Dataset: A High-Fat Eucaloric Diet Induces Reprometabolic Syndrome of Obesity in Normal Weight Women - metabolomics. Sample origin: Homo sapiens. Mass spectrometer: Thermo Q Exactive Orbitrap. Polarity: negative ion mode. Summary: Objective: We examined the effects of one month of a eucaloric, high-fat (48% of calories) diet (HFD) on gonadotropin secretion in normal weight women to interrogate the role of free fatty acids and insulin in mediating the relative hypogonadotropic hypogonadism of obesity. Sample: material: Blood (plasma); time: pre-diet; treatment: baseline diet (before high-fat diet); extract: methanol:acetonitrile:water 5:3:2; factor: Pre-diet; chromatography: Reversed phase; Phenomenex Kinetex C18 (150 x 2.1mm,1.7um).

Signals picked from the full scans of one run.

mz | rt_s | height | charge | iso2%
118.926 | 3 | 2.5e5 | - | -
115.002 | 4 | 1.6e4 | - | -
118.926 | 6 | 2.7e5 | - | -
131.035 | 6 | 1.6e4 | - | -
118.926 | 8 | 2.4e5 | - | -
116.923 | 11 | 6.8e4 | - | -
116.924 | 12 | 5.3e4 | - | -
118.926 | 14 | 2.2e5 | - | -
118.926 | 16 | 2.6e5 | - | -
115.002 | 16 | 1.5e4 | - | -
117.931 | 19 | 1.9e4 | - | -
118.926 | 20 | 2.4e5 | - | -
131.035 | 20 | 1.5e4 | - | -
118.926 | 22 | 2.4e5 | - | -
94.982 | 22 | 2.1e4 | - | -
84.989 | 25 | 1.0e5 | - | -
94.982 | 25 | 2.3e4 | - | -
83.026 | 25 | 1.5e4 | - | -
95.979 | 27 | 1.5e5 | - | -
216.853 | 28 | 3.7e5 | - | -
217.854 | 28 | 8.7e4 | - | -
369.983 | 28 | 4.3e5 | - | -
447.927 | 28 | 2.0e5 | - | -
693.016 | 28 | 4.1e5 | 1 | -
380.999 | 28 | 3.8e5 | - | -
303.003 | 28 | 3.3e5 | - | -
259.014 | 28 | 1.8e5 | - | -
368.985 | 28 | 1.7e5 | - | -
230.982 | 28 | 1.2e5 | - | -
317.991 | 28 | 1.1e5 | - | -
161.960 | 28 | 1.1e5 | - | -
445.969 | 28 | 9.5e4 | - | -
87.001 | 28 | 8.1e4 | - | -
345.985 | 28 | 6.0e4 | - | -
510.523 | 29 | 1.2e5 | - | -
226.987 | 29 | 9.9e4 | - | -
686.528 | 29 | 1.3e5 | - | -
505.033 | 29 | 3.9e5 | - | -
339.014 | 29 | 3.1e5 | 2 | -
229.984 | 29 | 2.3e5 | - | -
214.025 | 29 | 2.2e5 | - | -
88.038 | 29 | 2.0e5 | - | -
290.005 | 29 | 1.9e5 | - | -
217.003 | 29 | 1.7e5 | - | -
202.987 | 29 | 1.3e5 | - | -
501.538 | 29 | 9.3e4 | - | -
255.018 | 29 | 7.5e4 | - | -
172.008 | 30 | 4.3e5 | - | -
91.029 | 30 | 3.7e5 | - | -
212.959 | 30 | 2.8e5 | - | -
211.987 | 30 | 2.5e5 | - | -
299.020 | 30 | 2.5e5 | - | -
140.002 | 30 | 2.1e5 | - | -
361.020 | 30 | 1.2e5 | - | -
143.959 | 30 | 7.5e4 | - | -
327.015 | 30 | 2.8e5 | - | -
496.046 | 30 | 1.9e5 | - | -
269.009 | 30 | 1.6e5 | - | -
82.258 | 30 | 1.5e5 | - | -
185.971 | 30 | 1.0e5 | - | -
94.039 | 30 | 1.0e5 | - | -
642.094 | 30 | 9.7e4 | - | -
273.073 | 30 | 4.1e5 | - | -
289.996 | 30 | 4.0e5 | - | -
171.000 | 30 | 3.7e5 | - | -
913.212 | 30 | 2.9e5 | - | -
169.976 | 30 | 2.7e5 | - | -
951.159 | 30 | 2.7e5 | - | -
321.042 | 30 | 2.5e5 | - | -
180.498 | 30 | 2.3e5 | - | -
256.001 | 30 | 2.1e5 | - | -
354.013 | 30 | 2.0e5 | - | -
271.025 | 30 | 1.9e5 | - | -
115.063 | 30 | 1.9e5 | - | -
316.993 | 30 | 1.9e5 | - | -
254.994 | 30 | 1.7e5 | - | -
257.008 | 30 | 1.5e5 | - | -
283.026 | 30 | 1.5e5 | - | -
197.000 | 30 | 1.5e5 | - | -
969.131 | 30 | 1.5e5 | - | -
228.991 | 30 | 1.4e5 | - | -
240.043 | 30 | 1.3e5 | - | -
166.505 | 30 | 1.2e5 | - | -
262.009 | 30 | 9.9e4 | - | -
337.021 | 30 | 9.3e4 | - | -
86.751 | 30 | 9.1e4 | - | -
189.087 | 31 | 1.5e5 | - | -
197.056 | 31 | 1.4e5 | - | -
176.495 | 31 | 1.0e5 | - | -
330.095 | 31 | 3.5e5 | - | -
641.090 | 31 | 2.9e5 | - | -
405.028 | 31 | 2.8e5 | - | -
171.076 | 31 | 2.7e5 | - | -
387.036 | 31 | 1.9e5 | - | -
305.063 | 31 | 1.8e5 | - | -
97.958 | 31 | 1.7e5 | - | -
373.010 | 31 | 1.7e5 | - | -
352.015 | 31 | 1.6e5 | - | -
311.037 | 31 | 1.6e5 | - | -
97.967 | 31 | 1.6e5 | - | -
98.963 | 31 | 1.6e5 | - | -
228.075 | 31 | 1.5e5 | - | -
311.020 | 31 | 1.4e5 | - | -
108.036 | 31 | 1.2e5 | - | -
105.073 | 31 | 1.2e5 | - | -
163.003 | 31 | 1.2e5 | - | -
69.014 | 31 | 1.1e5 | - | -
73.022 | 31 | 9.0e4 | - | -
116.536 | 31 | 8.2e4 | - | -
216.065 | 31 | 7.8e4 | - | -
117.018 | 31 | 3.8e5 | - | -
391.009 | 31 | 3.7e5 | - | -
486.061 | 31 | 3.6e5 | 2 | -
173.056 | 31 | 3.3e5 | - | -
411.020 | 31 | 3.3e5 | - | -
444.970 | 31 | 3.0e5 | - | -
661.066 | 31 | 3.0e5 | 1 | 79
495.049 | 31 | 2.6e5 | 2 | -
356.993 | 31 | 2.6e5 | - | -
719.092 | 31 | 2.5e5 | - | -
176.992 | 31 | 2.4e5 | - | -
229.083 | 31 | 2.1e5 | - | -
207.014 | 31 | 2.1e5 | - | -
283.043 | 31 | 2.1e5 | - | -
140.045 | 31 | 2.0e5 | - | -
254.982 | 31 | 2.0e5 | - | -
175.003 | 31 | 1.8e5 | - | -
169.061 | 31 | 1.7e5 | - | -
257.022 | 31 | 1.7e5 | - | -
107.029 | 31 | 1.5e5 | - | -
345.025 | 31 | 1.3e5 | - | -
623.127 | 31 | 1.3e5 | - | -
144.029 | 31 | 1.3e5 | - | -
259.058 | 31 | 1.3e5 | - | -
246.086 | 31 | 1.3e5 | - | -
149.011 | 31 | 1.2e5 | - | -
332.038 | 31 | 1.2e5 | - | -
155.045 | 31 | 1.1e5 | - | -
545.105 | 32 | 1.4e5 | - | -
323.001 | 32 | 8.0e4 | - | -
757.044 | 32 | 2.2e5 | - | -
134.035 | 32 | 1.9e5 | - | -
170.832 | 32 | 2.7e5 | - | -
402.954 | 32 | 1.7e5 | - | -
194.936 | 32 | 1.4e5 | - | -
741.067 | 32 | 1.1e5 | - | -
106.013 | 32 | 8.9e4 | - | -
775.017 | 32 | 7.2e4 | - | -
351.013 | 33 | 3.6e5 | - | -
674.034 | 33 | 3.6e5 | 1 | -
444.981 | 33 | 3.3e5 | - | -
378.019 | 33 | 2.5e5 | - | -
168.835 | 33 | 2.2e5 | - | -
174.946 | 33 | 2.1e5 | - | -
772.009 | 33 | 1.7e5 | - | -
131.001 | 33 | 1.6e5 | - | -
368.985 | 33 | 1.4e5 | - | -
524.985 | 33 | 1.1e5 | - | -
386.977 | 33 | 8.8e4 | - | -
127.014 | 33 | 8.6e4 | - | -
170.056 | 33 | 7.1e4 | - | -
206.869 | 33 | 3.9e5 | - | -
148.863 | 33 | 3.5e5 | - | -
194.946 | 33 | 2.5e5 | - | -
159.844 | 33 | 2.5e5 | - | -
208.867 | 33 | 2.4e5 | - | -
226.976 | 33 | 2.3e5 | - | -
176.935 | 33 | 1.8e5 | - | -
445.979 | 33 | 1.8e5 | - | -
171.040 | 33 | 1.6e5 | - | -
209.030 | 33 | 1.4e5 | - | -
204.070 | 33 | 1.4e5 | - | -
98.973 | 33 | 1.3e5 | - | -
172.027 | 33 | 1.2e5 | - | -
710.011 | 33 | 1.2e5 | - | -
446.976 | 33 | 1.2e5 | - | -
539.950 | 33 | 1.0e5 | - | -
395.967 | 33 | 1.0e5 | - | -
786.975 | 33 | 9.6e4 | - | -
357.995 | 33 | 9.1e4 | - | -
386.990 | 33 | 7.8e4 | - | -
370.980 | 33 | 7.3e4 | - | -
176.022 | 33 | 7.3e4 | - | -
432.976 | 33 | 2.0e5 | - | -
441.972 | 33 | 1.4e5 | - | -
156.983 | 33 | 1.4e5 | - | -
434.973 | 33 | 1.4e5 | - | -
276.480 | 33 | 7.4e4 | - | -
436.488 | 33 | 6.6e4 | - | -
250.976 | 34 | 3.9e5 | - | -
85.999 | 34 | 3.7e5 | - | -
299.986 | 34 | 3.0e5 | - | -
355.985 | 34 | 2.5e5 | - | -
409.986 | 34 | 2.2e5 | - | -
185.950 | 34 | 2.1e5 | - | -
463.988 | 34 | 2.0e5 | - | -
357.982 | 34 | 1.9e5 | - | -
193.035 | 34 | 1.9e5 | - | -
408.987 | 34 | 1.7e5 | - | -
411.984 | 34 | 1.4e5 | - | -
358.980 | 34 | 1.4e5 | - | -
124.990 | 34 | 1.2e5 | - | -
302.982 | 34 | 9.9e4 | - | -
491.489 | 34 | 8.5e4 | - | -
110.916 | 34 | 7.5e4 | - | -
158.962 | 34 | 6.3e4 | - | -
377.957 | 34 | 4.3e5 | - | -
125.945 | 34 | 4.3e5 | - | -
199.969 | 34 | 4.3e5 | - | -
123.948 | 34 | 4.1e5 | - | -
274.105 | 34 | 4.1e5 | - | -
356.983 | 34 | 4.1e5 | - | -
462.990 | 34 | 4.0e5 | - | -
342.988 | 34 | 3.8e5 | - | -
246.982 | 34 | 3.6e5 | - | -
329.483 | 34 | 3.3e5 | - | -
82.970 | 34 | 3.2e5 | - | -
464.986 | 34 | 3.1e5 | - | -
108.918 | 34 | 3.1e5 | - | -
328.485 | 34 | 3.1e5 | - | -
340.001 | 34 | 2.9e5 | - | -
354.986 | 34 | 2.8e5 | - | -
330.482 | 34 | 2.5e5 | - | -
227.984 | 34 | 2.5e5 | - | -
256.016 | 34 | 2.4e5 | - | -
217.083 | 34 | 2.4e5 | - | -
106.921 | 34 | 2.3e5 | - | -
149.044 | 34 | 2.3e5 | - | -
407.990 | 34 | 2.3e5 | - | -
161.841 | 34 | 2.2e5 | - | -
460.993 | 34 | 2.1e5 | - | -
382.485 | 34 | 1.9e5 | - | -
200.973 | 34 | 1.9e5 | - | -
331.481 | 34 | 1.7e5 | - | -
415.948 | 34 | 1.6e5 | - | -
305.977 | 34 | 1.5e5 | - | -
515.993 | 34 | 1.5e5 | - | -
327.487 | 34 | 1.5e5 | - | -
190.892 | 34 | 1.5e5 | - | -
461.992 | 34 | 1.5e5 | - | -
384.484 | 34 | 1.4e5 | - | -
489.492 | 34 | 1.3e5 | - | -
252.974 | 34 | 1.3e5 | - | -
192.889 | 34 | 1.1e5 | - | -
417.946 | 34 | 1.1e5 | - | -
383.486 | 34 | 1.1e5 | - | -
381.488 | 34 | 1.1e5 | - | -
208.934 | 34 | 1.1e5 | - | -
421.480 | 34 | 1.0e5 | - | -
466.984 | 34 | 1.0e5 | - | -
351.977 | 34 | 1.0e5 | - | -
487.976 | 34 | 9.2e4 | - | -
189.040 | 34 | 8.6e4 | - | -
196.894 | 34 | 8.1e4 | - | -
177.859 | 34 | 8.0e4 | - | -
517.990 | 34 | 7.9e4 | - | -
447.983 | 34 | 7.9e4 | - | -
158.892 | 34 | 7.7e4 | - | -
112.003 | 34 | 5.3e4 | - | -
84.008 | 34 | 4.2e5 | - | -
111.019 | 34 | 3.5e5 | - | -
125.034 | 34 | 3.0e5 | - | -
160.061 | 34 | 2.3e5 | - | -
108.019 | 34 | 2.2e5 | - | -
74.939 | 34 | 2.2e5 | - | -
147.029 | 34 | 2.1e5 | - | -
290.993 | 34 | 2.1e5 | - | -
201.802 | 34 | 1.9e5 | - | -
152.046 | 34 | 1.9e5 | - | -
129.029 | 34 | 1.7e5 | - | -
91.965 | 34 | 1.6e5 | - | -
167.996 | 34 | 1.5e5 | - | -
123.019 | 34 | 1.2e5 | - | -
360.998 | 34 | 1.1e5 | - | -
116.003 | 34 | 1.0e5 | - | -
224.007 | 34 | 1.0e5 | - | -
168.831 | 34 | 9.6e4 | - | -
138.030 | 34 | 8.7e4 | - | -
118.000 | 34 | 7.9e4 | - | -
126.018 | 34 | 6.8e4 | - | -
150.030 | 34 | 6.6e4 | - | -
117.029 | 34 | 5.7e4 | - | -
330.016 | 34 | 5.4e4 | - | -
65.997 | 34 | 5.1e4 | - | -
118.013 | 34 | 4.9e4 | - | -
422.479 | 34 | 4.9e4 | - | -
195.050 | 35 | 3.3e5 | - | -
182.031 | 35 | 2.8e5 | - | -
191.055 | 35 | 2.8e5 | - | -
286.026 | 35 | 2.7e5 | - | -
176.836 | 35 | 2.3e5 | - | -
165.040 | 35 | 2.0e5 | - | -
151.873 | 35 | 1.7e5 | - | -
156.924 | 35 | 1.6e5 | - | -
375.985 | 35 | 1.4e5 | - | -
200.931 | 35 | 1.4e5 | - | -
180.859 | 35 | 1.2e5 | - | -
366.986 | 35 | 9.6e4 | - | -
198.934 | 35 | 9.3e4 | - | -
322.002 | 35 | 9.2e4 | - | -
222.010 | 35 | 8.6e4 | - | -
178.858 | 35 | 8.2e4 | - | -
152.001 | 35 | 7.6e4 | - | -
132.867 | 35 | 6.7e4 | - | -
184.012 | 35 | 6.2e4 | - | -
158.862 | 35 | 6.1e4 | - | -
80.024 | 35 | 4.1e4 | - | -
157.862 | 35 | 4.1e5 | - | -
203.103 | 35 | 3.6e5 | - | -
439.928 | 35 | 3.6e5 | - | -
91.002 | 35 | 3.0e5 | - | -
204.994 | 35 | 2.9e5 | - | -
724.975 | 35 | 2.8e5 | 1 | 38
156.865 | 35 | 2.6e5 | - | -
130.050 | 35 | 2.6e5 | - | -
688.998 | 35 | 2.4e5 | 1 | -
165.837 | 35 | 2.3e5 | - | -
349.006 | 35 | 2.0e5 | - | -
463.954 | 35 | 1.8e5 | - | -
369.984 | 35 | 1.6e5 | - | -
760.952 | 35 | 1.5e5 | - | -
762.949 | 35 | 1.4e5 | - | -
181.000 | 35 | 1.4e5 | - | -
335.982 | 35 | 1.2e5 | - | -
139.025 | 35 | 1.1e5 | - | -
96.019 | 35 | 1.0e5 | - | -
437.917 | 35 | 9.7e4 | - | -
189.087 | 35 | 9.6e4 | - | -
158.938 | 35 | 9.1e4 | - | -
125.000 | 35 | 9.1e4 | - | -
255.233 | 35 | 8.1e4 | - | -
175.839 | 35 | 7.2e4 | - | -
122.974 | 35 | 6.3e4 | - | -
84.019 | 35 | 6.0e4 | - | -
138.066 | 35 | 5.7e4 | - | -
120.055 | 35 | 5.2e4 | - | -
166.012 | 35 | 4.3e5 | - | -
136.050 | 35 | 3.9e5 | - | -
106.040 | 35 | 3.8e5 | - | -
548.001 | 35 | 3.6e5 | - | -
266.947 | 35 | 3.6e5 | - | -
199.010 | 35 | 2.8e5 | - | -
137.873 | 35 | 2.7e5 | - | -
102.018 | 35 | 2.5e5 | - | -
112.998 | 35 | 2.5e5 | - | -
206.032 | 35 | 2.5e5 | - | -
99.924 | 35 | 2.1e5 | - | -
124.014 | 35 | 2.1e5 | - | -
403.951 | 35 | 1.9e5 | - | -
139.870 | 35 | 1.8e5 | - | -
90.018 | 35 | 1.2e5 | - | -
112.014 | 35 | 1.1e5 | - | -
710.980 | 35 | 1.0e5 | - | -
139.001 | 35 | 9.8e4 | - | -
152.936 | 35 | 9.5e4 | - | -
112.039 | 35 | 9.2e4 | - | -
176.980 | 35 | 8.5e4 | - | -
140.009 | 35 | 8.3e4 | - | -
441.925 | 35 | 7.7e4 | - | -
264.989 | 35 | 7.6e4 | - | -
693.004 | 35 | 6.7e4 | - | -
152.883 | 35 | 5.6e4 | - | -
189.988 | 35 | 5.5e4 | - | -
201.025 | 36 | 2.9e5 | - | -
73.028 | 36 | 2.9e5 | - | -
127.000 | 36 | 2.1e5 | - | -
107.024 | 36 | 2.1e5 | - | -
234.976 | 36 | 2.0e5 | - | -
98.965 | 36 | 1.9e5 | - | -
187.009 | 36 | 1.8e5 | - | -
128.045 | 36 | 1.6e5 | - | -
264.998 | 36 | 1.4e5 | - | -
217.003 | 36 | 1.3e5 | - | -
133.049 | 36 | 1.3e5 | - | -
118.898 | 36 | 1.3e5 | - | -
172.946 | 36 | 1.3e5 | - | -
110.023 | 36 | 1.1e5 | - | -
443.921 | 36 | 9.2e4 | - | -
213.879 | 36 | 8.9e4 | - | -
236.971 | 36 | 8.3e4 | - | -
138.889 | 36 | 8.3e4 | - | -
215.936 | 36 | 8.1e4 | - | -
235.974 | 36 | 7.6e4 | - | -
169.061 | 36 | 6.9e4 | - | -
210.931 | 36 | 6.7e4 | - | -
120.895 | 36 | 4.9e4 | - | -
135.970 | 36 | 3.7e5 | - | -
321.966 | 36 | 3.4e5 | - | -
150.889 | 36 | 2.8e5 | - | -
254.990 | 36 | 2.0e5 | - | -
165.004 | 36 | 2.0e5 | - | -
260.024 | 36 | 1.8e5 | - | -
181.036 | 36 | 1.7e5 | - | -
112.984 | 36 | 1.5e5 | - | -
198.028 | 36 | 1.5e5 | - | -
187.097 | 36 | 1.4e5 | - | -
99.006 | 36 | 1.0e5 | - | -
124.039 | 36 | 9.9e4 | - | -
383.988 | 36 | 8.8e4 | - | -
152.886 | 36 | 7.8e4 | - | -
